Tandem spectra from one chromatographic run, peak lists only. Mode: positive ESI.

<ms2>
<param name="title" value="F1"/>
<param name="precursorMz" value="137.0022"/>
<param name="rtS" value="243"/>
<mz_values>74.982 77.989 78.013 81.894 86.005 86.993 87.927 87.992 89.922 95.010 95.997 102.956 104.015 105.006 109.002 116.010 120.966</mz_values>
<intensity_values>9 9 8 9 22 50 6 18 6 100 56 18 39 5 11 24 6</intensity_values>
</ms2>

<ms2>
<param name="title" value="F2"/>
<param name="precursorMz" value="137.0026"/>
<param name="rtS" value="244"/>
<mz_values>77.988 80.008 86.004 86.995 95.009 96.000 98.002 98.982 101.867 104.014 108.009 109.991</mz_values>
<intensity_values>6 4 21 46 100 57 6 8 4 62 5 5</intensity_values>
</ms2>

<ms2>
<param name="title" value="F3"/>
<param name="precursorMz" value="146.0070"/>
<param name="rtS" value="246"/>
<mz_values>76.991 77.988 86.003 86.993 87.929 95.009 95.998 97.002 98.004 99.094 104.015 116.008 116.903 125.009 134.917 134.975 135.931</mz_values>
<intensity_values>8 17 27 18 16 100 31 8 8 4 39 6 7 7 11 6 7</intensity_values>
</ms2>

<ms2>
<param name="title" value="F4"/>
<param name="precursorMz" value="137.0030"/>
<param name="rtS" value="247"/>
<mz_values>69.961 74.014 76.999 77.988 86.003 86.992 95.010 95.999 97.001 104.015 107.141 116.006 118.995 125.010</mz_values>
<intensity_values>9 10 26 24 12 60 73 100 11 50 5 40 13 10</intensity_values>
</ms2>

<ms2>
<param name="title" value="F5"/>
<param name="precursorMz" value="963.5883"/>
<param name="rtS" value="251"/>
<mz_values>493.295 494.298 511.306 512.310</mz_values>
<intensity_values>100 26 14 4</intensity_values>
</ms2>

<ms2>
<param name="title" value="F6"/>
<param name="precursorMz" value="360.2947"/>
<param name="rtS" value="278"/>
<mz_values>79.021 80.023 81.009 93.070 97.102 100.076 119.088 135.121 135.965 139.109 149.136 151.154 152.954 153.949 154.947 158.972 158.992 163.075 163.157 170.154 172.958 207.211 241.847 247.238 254.879 265.253 272.855 272.883 282.277 282.872 300.878</mz_values>
<intensity_values>100 6 6 7 14 14 10 19 5 5 12 7 7 5 6 4 5 5 9 5 4 5 5 11 8 21 5 7 56 5 9</intensity_values>
</ms2>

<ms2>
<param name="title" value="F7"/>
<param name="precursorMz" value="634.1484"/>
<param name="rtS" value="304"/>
<mz_values>90.979 115.948 182.091 222.904 251.164 267.103 268.998 269.160 273.066 279.025 284.170 286.147 286.993 292.239 302.696 324.350 334.249 349.270 359.067 364.813 373.264 383.066 389.944 421.814 463.169 465.025 495.229 500.772 575.078 575.434 605.417 610.960 624.604 631.489 632.607 634.153</mz_values>
<intensity_values>5 3 3 4 2 5 4 2 2 3 5 2 5 5 4 5 3 4 8 3 3 4 2 2 3 4 3 3 4 3 3 4 2 3 3 100</intensity_values>
</ms2>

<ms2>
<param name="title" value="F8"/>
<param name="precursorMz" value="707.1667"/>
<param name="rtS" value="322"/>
<mz_values>80.947 92.059 110.057 165.094 173.015 192.950 200.113 212.264 230.022 240.875 268.071 281.814 285.010 286.018 299.069 301.067 315.092 332.908 344.262 358.073 363.702 365.139 371.165 373.112 373.201 375.072 381.298 382.307 385.216 415.044 433.090 438.200 455.128 621.415 678.368 707.172</mz_values>
<intensity_values>2 2 1 1 1 1 3 2 1 2 2 1 2 1 2 1 1 1 1 2 1 1 4 1 1 2 2 2 1 2 2 2 2 1 3 100</intensity_values>
</ms2>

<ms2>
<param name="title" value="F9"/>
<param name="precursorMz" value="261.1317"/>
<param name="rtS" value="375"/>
<mz_values>74.939 92.941 93.954 102.945 103.049 105.034 107.048 110.061 112.028 115.965 116.973 117.072 118.977 131.051 143.087 145.065 152.994 155.956 159.106 170.992 174.067 184.987 190.007 192.972 194.012 201.047 202.946 210.881 214.980 222.174 228.070 228.895 230.857 233.895 244.174 261.130</mz_values>
<intensity_values>5 3 4 5 3 4 4 6 4 4 7 6 7 3 4 3 4 3 3 5 4 5 3 3 19 5 3 7 3 6 5 7 7 3 7 100</intensity_values>
</ms2>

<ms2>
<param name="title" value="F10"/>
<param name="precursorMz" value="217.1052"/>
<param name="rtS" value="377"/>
<mz_values>80.947 82.949 94.903 104.966 130.919 154.942 161.886 217.104</mz_values>
<intensity_values>31 13 16 7 10 5 9 100</intensity_values>
</ms2>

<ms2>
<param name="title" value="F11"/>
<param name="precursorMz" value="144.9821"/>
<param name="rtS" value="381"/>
<mz_values>98.950 121.966 123.972 131.960</mz_values>
<intensity_values>12 100 6 29</intensity_values>
</ms2>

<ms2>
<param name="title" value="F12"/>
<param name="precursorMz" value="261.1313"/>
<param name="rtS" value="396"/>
<mz_values>82.945 91.058 92.057 92.949 115.053 115.965 116.973 118.043 122.061 122.097 132.061 138.959 139.918 142.952 144.954 152.988 154.949 156.966 165.088 170.995 172.995 173.128 174.975 187.943 189.099 193.042 193.883 204.007 220.168 228.894 233.886 238.881 244.055 245.070 256.886 261.131</mz_values>
<intensity_values>3 3 2 5 4 3 2 3 2 5 2 5 3 3 1 3 3 5 3 7 2 2 1 2 2 2 4 3 3 4 2 1 3 3 2 100</intensity_values>
</ms2>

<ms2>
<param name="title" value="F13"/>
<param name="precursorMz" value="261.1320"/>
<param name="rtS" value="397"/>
<mz_values>79.026 93.053 95.051 105.044 107.043 107.972 110.957 112.955 123.043 128.061 129.077 145.067 147.081 149.059 154.946 156.966 162.058 164.113 170.999 172.956 172.994 180.998 188.984 189.010 194.012 198.991 203.119 204.102 206.113 210.878 228.890 233.896 238.879 251.911 256.894 261.133</mz_values>
<intensity_values>5 5 4 4 4 4 2 3 5 9 4 3 11 4 5 3 3 8 11 3 5 3 2 2 10 3 2 5 3 9 9 10 4 4 3 100</intensity_values>
</ms2>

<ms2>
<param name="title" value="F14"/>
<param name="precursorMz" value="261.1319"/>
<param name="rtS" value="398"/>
<mz_values>92.947 103.045 105.034 107.053 122.941 123.038 123.939 124.936 130.953 135.973 137.940 146.074 147.065 147.084 152.986 161.096 164.110 164.944 170.993 172.959 178.001 189.005 189.078 192.951 194.013 199.963 200.935 202.899 202.949 215.884 228.893 233.881 233.905 238.001 258.896 261.134</mz_values>
<intensity_values>4 3 3 3 3 3 2 3 4 3 5 3 3 7 9 3 2 2 12 8 5 4 3 3 8 2 3 3 3 4 1 2 2 3 2 100</intensity_values>
</ms2>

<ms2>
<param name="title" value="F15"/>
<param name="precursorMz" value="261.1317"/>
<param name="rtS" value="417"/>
<mz_values>74.936 91.052 95.948 104.916 105.069 110.921 118.090 123.082 128.061 133.050 152.984 155.089 161.099 162.938 170.998 176.004 176.023 189.004 194.013 210.887 214.953 214.986 219.989 228.893 230.875 251.919 261.130</mz_values>
<intensity_values>3 3 2 3 2 2 3 3 2 3 3 3 11 2 10 2 3 3 2 4 5 3 2 8 2 3 100</intensity_values>
</ms2>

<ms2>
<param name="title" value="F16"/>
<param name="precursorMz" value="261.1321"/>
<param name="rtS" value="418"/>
<mz_values>91.053 106.924 107.048 107.971 122.917 123.046 123.083 126.931 126.969 134.979 154.949 162.981 165.091 166.957 173.935 177.096 180.990 182.948 194.012 202.958 208.042 220.171 245.159 251.912 256.892 261.132</mz_values>
<intensity_values>4 3 5 5 3 4 3 3 3 2 3 3 2 7 3 3 3 3 12 3 2 3 1 3 2 100</intensity_values>
</ms2>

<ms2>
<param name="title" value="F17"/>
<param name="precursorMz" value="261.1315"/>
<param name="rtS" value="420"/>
<mz_values>79.023 81.068 92.945 95.089 110.958 116.971 120.084 121.069 122.942 131.070 132.060 133.973 147.085 155.055 161.094 163.072 170.965 170.992 172.020 172.956 174.917 176.002 176.091 180.994 185.040 189.011 190.989 194.011 204.007 206.084 210.886 233.897 238.868 245.154 249.129 261.132</mz_values>
<intensity_values>6 4 3 3 3 3 3 3 4 2 3 2 6 2 4 3 3 10 3 7 2 4 5 3 3 3 2 4 2 2 6 3 5 3 3 100</intensity_values>
</ms2>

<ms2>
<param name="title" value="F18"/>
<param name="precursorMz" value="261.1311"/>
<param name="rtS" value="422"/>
<mz_values>90.965 103.056 104.914 115.966 116.975 117.000 119.078 128.060 135.002 140.948 146.070 149.061 152.986 153.962 154.950 155.948 164.069 164.117 170.960 170.995 173.092 189.090 193.870 194.010 200.074 204.105 206.086 210.885 228.890 243.885 244.138 245.147 261.131</mz_values>
<intensity_values>6 4 4 3 7 2 2 4 3 2 5 4 9 2 4 4 2 6 6 8 4 4 4 12 4 5 4 3 3 2 3 4 100</intensity_values>
</ms2>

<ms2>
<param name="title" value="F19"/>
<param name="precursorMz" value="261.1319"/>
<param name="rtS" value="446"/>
<mz_values>91.055 92.948 105.029 107.046 115.968 119.086 121.086 122.061 132.046 133.096 145.076 147.083 149.062 152.952 153.088 164.114 170.995 172.958 178.121 190.017 190.987 192.869 201.041 228.894 231.152 245.153 251.906 259.238 261.130</mz_values>
<intensity_values>5 3 5 4 5 3 2 3 4 2 8 5 3 4 4 2 17 3 3 4 3 6 3 8 7 2 3 4 100</intensity_values>
</ms2>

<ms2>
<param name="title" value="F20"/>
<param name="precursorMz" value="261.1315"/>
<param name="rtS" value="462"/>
<mz_values>94.945 105.070 123.054 132.065 136.079 143.084 145.063 147.081 148.090 149.062 154.950 161.091 164.077 173.092 189.008 189.093 196.058 204.100 229.903 233.904 238.876 261.131</mz_values>
<intensity_values>2 3 2 1 2 2 1 4 3 2 2 5 1 3 2 8 1 2 2 2 4 100</intensity_values>
</ms2>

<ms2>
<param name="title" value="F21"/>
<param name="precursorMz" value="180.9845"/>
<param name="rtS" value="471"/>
<mz_values>72.939 75.940 79.019 84.958 86.094 88.951 90.948 92.981 98.996 102.913 102.970 104.923 111.967 117.951 120.927 121.937 122.943 123.907 131.932 134.976 135.957 136.954 137.925 138.936 139.943 140.953 144.974 151.909 152.954 153.958 154.967 156.947 159.011 162.944 166.946 170.964</mz_values>
<intensity_values>14 11 32 31 11 10 50 10 19 17 13 21 17 12 51 24 68 13 10 10 18 35 13 17 16 31 13 16 100 25 24 14 22 22 22 59</intensity_values>
</ms2>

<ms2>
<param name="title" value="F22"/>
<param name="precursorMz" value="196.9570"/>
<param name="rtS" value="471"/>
<mz_values>69.934 72.931 74.940 77.934 87.933 88.950 90.948 97.942 98.967 101.950 102.920 103.952 108.922 108.957 109.957 109.978 119.963 120.926 125.961 126.971 127.971 130.959 133.916 134.956 135.960 137.970 138.952 142.956 150.954 151.970 152.966 154.967 155.952 168.964 176.953 192.961</mz_values>
<intensity_values>13 8 10 12 11 18 37 15 13 39 10 10 10 12 10 8 26 7 11 8 12 14 7 100 15 30 31 13 21 12 20 11 26 27 7 9</intensity_values>
</ms2>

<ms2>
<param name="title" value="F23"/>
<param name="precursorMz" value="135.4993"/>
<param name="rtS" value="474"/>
<mz_values>71.931 72.938 74.011 77.000 77.987 78.015 86.005 86.993 87.931 88.965 89.916 90.947 91.957 94.893 95.009 96.000 97.005 100.914 100.944 102.931 103.900 104.015 106.984 108.955 110.010 116.907 117.959 119.935 120.938 124.002 124.934 125.000 125.966 128.948 130.972 132.927</mz_values>
<intensity_values>11 40 13 7 27 10 9 99 10 14 5 100 6 4 63 36 16 6 27 4 6 36 8 23 6 9 5 11 7 7 13 7 4 4 6 5</intensity_values>
</ms2>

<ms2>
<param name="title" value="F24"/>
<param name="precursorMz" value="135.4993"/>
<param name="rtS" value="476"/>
<mz_values>70.961 71.928 72.936 76.999 77.988 78.998 79.019 86.000 86.994 87.903 87.988 88.915 88.970 89.942 90.947 91.900 95.010 95.999 96.997 99.004 100.943 104.014 105.920 106.926 108.962 116.007 116.907 123.989</mz_values>
<intensity_values>9 11 48 7 23 5 7 6 53 8 4 6 10 5 77 4 100 58 5 8 5 28 6 6 7 6 7 5</intensity_values>
</ms2>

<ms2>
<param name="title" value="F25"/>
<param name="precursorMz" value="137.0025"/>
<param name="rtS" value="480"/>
<mz_values>77.988 86.003 86.993 87.991 95.010 96.000 97.004 104.014 108.013 116.006 125.012</mz_values>
<intensity_values>22 14 69 6 100 61 12 43 6 10 8</intensity_values>
</ms2>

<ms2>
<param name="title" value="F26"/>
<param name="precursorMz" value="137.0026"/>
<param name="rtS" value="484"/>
<mz_values>73.981 76.997 77.988 78.015 86.003 86.993 87.930 87.998 95.009 96.000 97.003 99.004 104.015 116.005 118.946 125.011</mz_values>
<intensity_values>4 8 32 5 29 93 5 6 100 90 19 8 80 14 4 15</intensity_values>
</ms2>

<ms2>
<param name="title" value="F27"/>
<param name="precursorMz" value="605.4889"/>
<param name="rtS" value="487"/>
<mz_values>137.923 150.951 152.947 155.934 168.961 170.959 171.958 172.958 173.946 188.970 247.931 321.932 536.485 536.987 545.489 545.992 546.481 565.956 566.482 566.959 575.493</mz_values>
<intensity_values>5 5 46 17 5 91 8 6 7 20 5 4 8 5 100 32 8 10 14 5 18</intensity_values>
</ms2>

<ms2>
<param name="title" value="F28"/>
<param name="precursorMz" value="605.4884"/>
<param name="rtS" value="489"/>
<mz_values>95.012 137.923 150.953 152.948 153.943 155.934 168.961 170.958 171.962 172.953 173.947 188.969 247.930 319.931 321.928 433.947 489.476 527.472 536.486 544.987 545.492 545.989 546.486 565.965 566.487 575.495 576.497</mz_values>
<intensity_values>6 9 5 52 4 18 12 100 6 5 4 18 5 5 5 4 6 6 8 4 72 19 12 10 8 21 5</intensity_values>
</ms2>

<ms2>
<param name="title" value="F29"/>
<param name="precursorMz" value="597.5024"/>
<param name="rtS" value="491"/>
<mz_values>79.023 136.972 152.947 170.956 172.998 247.929 265.941 319.935 321.922 404.489 442.491 442.523 451.489 454.933 481.513 498.493 507.499 509.770 519.494 519.849 528.430 528.499 529.000 529.499 537.504 545.954 565.962 566.954</mz_values>
<intensity_values>4 5 4 7 6 4 5 6 5 5 6 4 14 5 4 20 6 5 33 4 4 100 25 10 36 7 10 7</intensity_values>
</ms2>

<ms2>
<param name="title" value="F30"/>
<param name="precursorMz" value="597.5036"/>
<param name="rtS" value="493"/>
<mz_values>95.014 136.975 152.947 154.985 170.959 172.996 238.954 247.932 321.928 433.943 442.482 451.488 499.000 507.500 519.492 519.622 520.000 528.497 529.002 529.496 536.491 537.501 545.973 565.968 566.983</mz_values>
<intensity_values>5 4 6 16 13 10 5 9 9 5 6 11 5 8 22 5 4 100 25 8 5 9 6 5 4</intensity_values>
</ms2>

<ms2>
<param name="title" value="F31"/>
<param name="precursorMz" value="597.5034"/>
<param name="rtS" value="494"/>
<mz_values>136.975 152.950 154.987 170.956 256.967 395.484 451.496 498.500 507.500 519.498 519.704 520.001 528.498 528.999 537.505 545.973 565.963</mz_values>
<intensity_values>6 4 11 7 5 12 11 12 11 24 4 5 100 25 23 5 13</intensity_values>
</ms2>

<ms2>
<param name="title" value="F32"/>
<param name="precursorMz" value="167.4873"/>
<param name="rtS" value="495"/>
<mz_values>72.937 78.013 79.001 79.020 87.018 90.947 91.988 92.993 97.008 100.002 100.943 101.001 101.999 102.970 108.020 108.961 109.006 111.002 115.979 116.908 120.941 123.991 126.966 133.911 134.921 134.957 135.930 138.993 150.953 152.001 152.931 152.968 153.939 153.994 155.952 156.961</mz_values>
<intensity_values>18 17 11 34 10 44 16 7 18 37 12 10 56 12 21 14 28 16 10 19 11 26 9 9 37 100 8 14 36 13 25 68 9 10 8 8</intensity_values>
</ms2>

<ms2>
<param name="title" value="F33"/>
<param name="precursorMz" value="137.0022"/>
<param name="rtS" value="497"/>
<mz_values>76.998 77.988 78.011 86.003 86.097 86.993 87.928 87.993 95.010 95.967 96.000 104.016 116.008 125.007</mz_values>
<intensity_values>9 31 7 7 5 31 5 11 100 5 39 38 14 5</intensity_values>
</ms2>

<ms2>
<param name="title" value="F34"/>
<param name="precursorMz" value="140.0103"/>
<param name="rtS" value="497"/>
<mz_values>78.968 78.996 79.023 80.992 88.992 96.983 97.008 99.004 101.994 106.986 107.001 110.009 119.016 120.991 122.018 124.966 125.001 125.974 126.961 127.947</mz_values>
<intensity_values>8 18 7 8 5 14 100 86 9 10 8 18 13 8 5 33 6 5 7 9</intensity_values>
</ms2>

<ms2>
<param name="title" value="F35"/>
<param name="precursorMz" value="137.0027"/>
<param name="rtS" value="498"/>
<mz_values>77.986 79.019 86.002 86.992 95.011 95.999 97.006 104.016 105.000 107.952 110.083 116.007 116.991 118.002 124.961 125.012 126.010</mz_values>
<intensity_values>22 10 38 99 100 76 16 43 10 7 4 68 11 9 9 6 6</intensity_values>
</ms2>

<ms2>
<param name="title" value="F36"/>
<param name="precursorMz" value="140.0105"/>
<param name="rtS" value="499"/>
<mz_values>78.996 80.990 88.964 97.008 99.004 104.989 107.946 108.935 108.990 109.980 117.015 119.010 122.946 122.976 125.975</mz_values>
<intensity_values>13 10 15 86 100 14 5 9 13 7 16 8 10 20 30</intensity_values>
</ms2>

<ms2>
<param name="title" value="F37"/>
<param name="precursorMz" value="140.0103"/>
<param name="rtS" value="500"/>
<mz_values>78.996 80.996 88.994 90.978 91.959 97.007 98.999 101.992 104.015 110.010 110.986 115.016 117.014 119.014 124.964 124.994 126.972 127.977</mz_values>
<intensity_values>48 20 23 9 10 100 25 8 9 8 7 16 9 9 34 5 9 4</intensity_values>
</ms2>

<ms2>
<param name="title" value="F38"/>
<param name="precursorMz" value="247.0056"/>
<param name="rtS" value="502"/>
<mz_values>90.902 108.914 113.128 123.004 125.001 125.969 127.987 140.997 142.951 142.976 143.012 143.984 153.894 158.092 159.007 168.918 168.992 171.904 176.979 185.009 186.928 187.003 188.011 189.915 191.912 204.942</mz_values>
<intensity_values>16 5 4 6 41 7 4 15 5 6 47 60 25 5 100 35 39 49 5 9 52 83 9 13 5 6</intensity_values>
</ms2>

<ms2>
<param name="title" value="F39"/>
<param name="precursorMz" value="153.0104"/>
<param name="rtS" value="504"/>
<mz_values>72.938 78.997 79.022 88.994 90.946 90.978 92.009 97.008 100.941 101.014 104.996 109.010 110.019 115.019 118.016 120.941 122.971 123.010 134.931 135.929 138.950 139.002 140.979 141.020 141.988 150.954</mz_values>
<intensity_values>14 42 23 11 6 4 4 100 11 12 10 9 20 7 8 5 10 4 6 4 5 9 15 13 12 6</intensity_values>
</ms2>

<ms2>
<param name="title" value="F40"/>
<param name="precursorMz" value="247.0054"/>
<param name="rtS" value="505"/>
<mz_values>90.904 97.007 109.977 125.002 125.971 140.998 143.012 143.986 153.893 157.014 159.008 160.013 166.995 168.920 168.992 169.926 171.906 186.928 187.002 189.916 204.943</mz_values>
<intensity_values>9 6 5 15 10 23 46 28 18 5 100 7 4 17 32 5 47 61 56 15 8</intensity_values>
</ms2>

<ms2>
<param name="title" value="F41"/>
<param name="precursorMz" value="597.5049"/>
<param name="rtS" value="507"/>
<mz_values>136.978 147.987 150.966 154.985 170.958 172.998 245.939 247.933 321.931 433.941 442.491 451.495 453.963 472.496 498.504 507.504 519.487 528.498 528.732 529.002 529.462 529.499 530.490 537.505 538.008 545.961 558.513 565.966 566.957</mz_values>
<intensity_values>4 5 6 21 13 7 5 11 6 13 10 11 6 8 12 11 24 100 6 24 4 4 5 16 5 9 5 7 5</intensity_values>
</ms2>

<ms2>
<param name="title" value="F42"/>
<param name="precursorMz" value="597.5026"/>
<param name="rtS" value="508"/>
<mz_values>95.011 136.974 152.949 154.983 166.035 170.959 172.997 175.988 249.930 433.949 442.483 451.499 451.967 454.940 507.506 507.957 519.489 528.497 529.002 529.501 537.500 545.964 565.963 566.008</mz_values>
<intensity_values>14 7 9 7 5 16 13 5 9 5 6 22 5 5 13 4 33 100 29 13 12 5 18 4</intensity_values>
</ms2>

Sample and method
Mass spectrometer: Maxis II HD Bruker q-TOF
Run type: standard
Data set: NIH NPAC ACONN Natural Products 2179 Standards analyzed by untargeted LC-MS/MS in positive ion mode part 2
